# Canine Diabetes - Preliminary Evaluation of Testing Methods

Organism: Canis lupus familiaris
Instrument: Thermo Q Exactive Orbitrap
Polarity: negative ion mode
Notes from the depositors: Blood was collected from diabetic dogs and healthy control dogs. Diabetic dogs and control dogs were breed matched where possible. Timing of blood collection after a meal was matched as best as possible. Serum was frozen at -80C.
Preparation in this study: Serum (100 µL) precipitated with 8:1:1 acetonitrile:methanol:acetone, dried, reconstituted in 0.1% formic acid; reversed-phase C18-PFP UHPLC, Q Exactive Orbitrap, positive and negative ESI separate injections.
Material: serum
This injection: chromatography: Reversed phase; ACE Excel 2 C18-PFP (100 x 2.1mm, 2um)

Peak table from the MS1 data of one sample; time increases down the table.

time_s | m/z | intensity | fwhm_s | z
973 | 162.0673 | 8.6e4 | 3 | -
973 | 225.0892 | 8.4e4 | 2 | -
973 | 200.0940 | 8.1e4 | 1 | -
973 | 135.0677 | 8.1e4 | 2 | -
973 | 169.0519 | 8.0e4 | 3 | -
973 | 141.0206 | 7.9e4 | 2 | -
973 | 190.0733 | 7.7e4 | 3 | -
973 | 196.0628 | 7.6e4 | 2 | -
973 | 140.0467 | 7.5e4 | 3 | -
973 | 210.0785 | 7.5e4 | 2 | -
973 | 188.0578 | 7.2e4 | 2 | -
973 | 214.0735 | 7.2e4 | 1 | -
973 | 213.0894 | 7.0e4 | 2 | -
973 | 160.0517 | 7.0e4 | 2 | -
973 | 135.0311 | 7.0e4 | 3 | -
973 | 146.0360 | 7.0e4 | 3 | -
973 | 146.0723 | 6.9e4 | 2 | -
973 | 183.0675 | 6.7e4 | 2 | -
973 | 118.9236 | 4.1e5 | 3 | -
973 | 325.2381 | 1.4e5 | 3 | 1
973 | 347.2202 | 1.2e5 | 3 | 1
973 | 661.3983 | 1.1e5 | 3 | 1
973 | 398.1318 | 1.1e5 | 2 | 1
974 | 162.9310 | 3.5e5 | 5 | -
974 | 99.9254 | 3.3e5 | 4 | -
975 | 99.9253 | 3.3e5 | 1 | -
975 | 185.9159 | 1.1e5 | 142 | -
975 | 533.1815 | 7.6e4 | 5 | 1
976 | 116.9635 | 1.3e5 | 2 | -
978 | 141.0207 | 7.6e4 | 3 | -
979 | 383.1895 | 6.7e4 | 7 | -
979 | 605.4056 | 3.2e5 | 10 | 1
979 | 99.9254 | 3.1e5 | 13 | -
979 | 431.1945 | 8.1e4 | 7 | -
985 | 92.0250 | 5.5e5 | 8 | -
985 | 132.0567 | 3.4e5 | 2 | -
985 | 147.0675 | 1.6e5 | 4 | -
985 | 95.0249 | 8.2e4 | 3 | -
985 | 173.0830 | 7.3e4 | 4 | -
985 | 202.0733 | 7.0e4 | 3 | -
985 | 169.0519 | 6.8e4 | 5 | -
985 | 134.0724 | 1.2e5 | 4 | -
985 | 155.0363 | 9.4e4 | 3 | -
985 | 184.0628 | 8.5e4 | 2 | -
985 | 162.0673 | 7.5e4 | 2 | -
986 | 117.0603 | 7.0e4 | 2 | -
988 | 177.0781 | 7.4e4 | 1 | -
989 | 855.5932 | 1.3e5 | 56 | -
989 | 177.0782 | 9.0e4 | 3 | -
990 | 173.0829 | 6.8e4 | 3 | -
991 | 878.5916 | 4.4e5 | 54 | -
993 | 90.0093 | 2.0e5 | 1 | -
993 | 104.0252 | 1.6e5 | 1 | -
993 | 107.0250 | 1.5e5 | 1 | -
993 | 203.9392 | 1.4e5 | 26 | -
993 | 205.9371 | 1.1e5 | 10 | -
993 | 95.0248 | 7.1e4 | 1 | -
993 | 120.0566 | 4.9e5 | 1 | -
993 | 122.0360 | 4.3e5 | 1 | -
993 | 132.0567 | 4.0e5 | 1 | 1
993 | 157.0518 | 3.7e5 | 1 | -
993 | 136.0515 | 3.7e5 | 1 | -
993 | 134.0360 | 3.1e5 | 1 | -
993 | 117.0204 | 3.0e5 | 1 | -
993 | 133.0520 | 2.8e5 | 6 | -
993 | 148.0517 | 2.7e5 | 1 | -
993 | 121.0520 | 2.5e5 | 5 | -
993 | 171.0676 | 2.2e5 | 2 | 1
993 | 159.0675 | 2.0e5 | 1 | -
993 | 147.0675 | 1.8e5 | 1 | -
993 | 186.0784 | 1.8e5 | 1 | -
993 | 123.0564 | 1.6e5 | 3 | -
993 | 134.0724 | 1.5e5 | 1 | -
993 | 175.0624 | 1.4e5 | 1 | -
993 | 150.0671 | 1.4e5 | 1 | -
993 | 194.9736 | 1.2e5 | 2 | -
993 | 138.0671 | 1.2e5 | 2 | -
993 | 120.0203 | 1.2e5 | 1 | -
993 | 184.0628 | 1.2e5 | 1 | -
993 | 155.0364 | 1.1e5 | 1 | -
993 | 198.0782 | 1.1e5 | 1 | -
993 | 144.0567 | 9.6e4 | 2 | -
993 | 121.0406 | 9.1e4 | 1 | -
993 | 177.0781 | 8.8e4 | 1 | -
993 | 125.0358 | 8.4e4 | 2 | -
993 | 162.0674 | 8.4e4 | 1 | -
993 | 160.0628 | 8.4e4 | 2 | -
993 | 187.0624 | 8.3e4 | 1 | -
993 | 202.0734 | 7.9e4 | 2 | -
993 | 141.0206 | 7.9e4 | 1 | -
993 | 135.0677 | 7.9e4 | 1 | -
993 | 164.0465 | 7.1e4 | 5 | -
993 | 189.0782 | 7.0e4 | 1 | -
993 | 182.0472 | 6.8e4 | 1 | -
993 | 170.0472 | 6.7e4 | 1 | -
995 | 99.9254 | 2.9e5 | 6 | -
995 | 112.9987 | 8.5e4 | 4 | -
995 | 117.0603 | 8.4e4 | 2 | -
995 | 116.7957 | 6.8e4 | 3 | -
996 | 879.5952 | 2.4e5 | 54 | -
997 | 880.6006 | 9.6e4 | 48 | -
998 | 186.0784 | 1.3e5 | 1 | -
999 | 90.0094 | 7.7e4 | 1 | -
1001 | 313.0784 | 4.4e5 | 4 | 1
1001 | 655.1593 | 1.4e5 | 3 | 1
1002 | 140.9861 | 2.0e5 | 334 | -
1002 | 116.9615 | 1.5e5 | 34 | 1
1002 | 286.8409 | 7.9e4 | 46 | -
1003 | 854.5890 | 2.7e5 | 68 | -
1005 | 99.9254 | 3.1e5 | 10 | -
1005 | 328.9036 | 7.1e4 | 46 | -
1005 | 775.5962 | 6.8e4 | 24 | -
1007 | 877.5801 | 1.1e5 | 25 | -
1008 | 112.9987 | 1.2e5 | 2 | -
1009 | 116.8954 | 1.6e5 | 22 | -
1009 | 99.9254 | 3.3e5 | 11 | -
1009 | 153.8685 | 1.2e5 | 24 | -
1009 | 840.5856 | 1.1e5 | 22 | -
1009 | 155.8657 | 8.1e4 | 25 | -
1009 | 775.5352 | 7.8e4 | 28 | -
1010 | 104.9536 | 1.3e5 | 31 | -
1010 | 804.5723 | 2.0e5 | 49 | -
1010 | 762.5084 | 1.9e5 | 14 | 1
1010 | 774.5296 | 1.5e5 | 30 | -
1010 | 148.9387 | 1.0e5 | 45 | -
1010 | 876.5763 | 2.1e5 | 28 | -
1010 | 212.9108 | 1.4e5 | 26 | -
1010 | 121.9997 | 1.2e5 | 32 | -
1010 | 141.9238 | 2.5e5 | 103 | -
1010 | 174.8870 | 2.5e5 | 132 | -
1010 | 176.8841 | 8.9e4 | 30 | -
1010 | 839.6021 | 8.0e4 | 26 | -
1011 | 832.6071 | 1.5e5 | 42 | -
1011 | 142.9290 | 4.2e5 | 199 | -
1011 | 148.9187 | 4.0e5 | 47 | -
1011 | 805.5774 | 7.8e4 | 47 | -
1011 | 262.9113 | 7.0e4 | 46 | -
1012 | 149.9944 | 5.3e5 | 106 | -
1013 | 169.8340 | 2.6e5 | 23 | -
1013 | 260.9160 | 1.8e5 | 46 | -
1013 | 104.9287 | 1.1e5 | 46 | -
1013 | 161.9353 | 2.0e5 | 27 | -
1013 | 208.8247 | 8.0e4 | 35 | -
1013 | 118.9922 | 6.7e4 | 120 | -
1013 | 167.8366 | 1.9e5 | 21 | -
1013 | 112.9986 | 1.3e5 | 5 | -
1013 | 119.9469 | 9.9e4 | 23 | -
1013 | 159.9391 | 2.9e5 | 28 | -
1014 | 838.5993 | 1.3e5 | 35 | -
1014 | 98.9389 | 2.8e5 | 100 | -
1014 | 119.9076 | 8.9e4 | 27 | -
1015 | 171.8314 | 1.3e5 | 23 | -
1016 | 788.5254 | 1.1e5 | 14 | -
1016 | 833.6107 | 8.2e4 | 41 | -
1016 | 113.9265 | 6.8e4 | 55 | -
1016 | 129.9758 | 2.3e5 | 27 | -
1016 | 90.9331 | 8.3e4 | 9 | -
1016 | 184.8967 | 7.5e4 | 24 | -
1016 | 164.8391 | 7.2e4 | 20 | -
1016 | 100.9607 | 5.2e5 | 119 | -
1016 | 194.9242 | 3.8e5 | 46 | -
1017 | 80.9744 | 1.5e5 | 27 | -
1017 | 812.5841 | 7.8e4 | 26 | 1
1017 | 830.5887 | 1.3e5 | 38 | 1
1018 | 800.5448 | 4.9e5 | 15 | -
1018 | 99.9253 | 2.7e5 | 1 | -
1018 | 182.9000 | 1.2e5 | 28 | -
1018 | 874.4892 | 8.8e4 | 36 | -
1018 | 870.5488 | 6.7e4 | 20 | -
1018 | 89.0240 | 1.3e5 | 90 | -
1018 | 162.9824 | 1.9e5 | 94 | -
1018 | 213.0152 | 9.2e4 | 25 | -
1018 | 801.5483 | 2.3e5 | 15 | -
1018 | 176.8432 | 1.1e5 | 15 | -
1018 | 178.8424 | 1.0e5 | 18 | -
1019 | 99.9254 | 2.8e5 | 2 | -
1019 | 87.0083 | 1.6e5 | 5 | -
1019 | 163.8974 | 1.3e5 | 26 | -
1019 | 117.0607 | 7.7e4 | 3 | -
1019 | 866.5935 | 1.1e5 | 6 | 1
1019 | 113.9891 | 1.7e5 | 142 | -
1019 | 896.4758 | 1.1e5 | 4 | 1
1020 | 112.9986 | 1.4e5 | 3 | -
1020 | 922.4912 | 1.1e5 | 6 | 1
1020 | 825.5483 | 5.5e5 | 4 | -
1020 | 136.8628 | 5.4e5 | 26 | -
1020 | 918.5469 | 6.6e4 | 6 | 1
1020 | 87.0083 | 1.5e5 | 1 | -
1020 | 82.0294 | 5.9e5 | 1 | -
1020 | 98.0244 | 4.3e5 | 1 | -
1020 | 123.0563 | 3.7e5 | 1 | -
1020 | 134.0722 | 3.3e5 | 2 | -
1020 | 113.0355 | 3.1e5 | 1 | -
1020 | 96.0088 | 2.9e5 | 4 | -
1020 | 191.0572 | 1.9e5 | 2 | -
1020 | 173.0827 | 1.8e5 | 2 | -
1020 | 146.0722 | 1.7e5 | 3 | -
1020 | 185.0829 | 8.5e4 | 1 | -
1020 | 112.0405 | 7.7e4 | 1 | -
1021 | 82.0405 | 3.3e5 | 2 | -
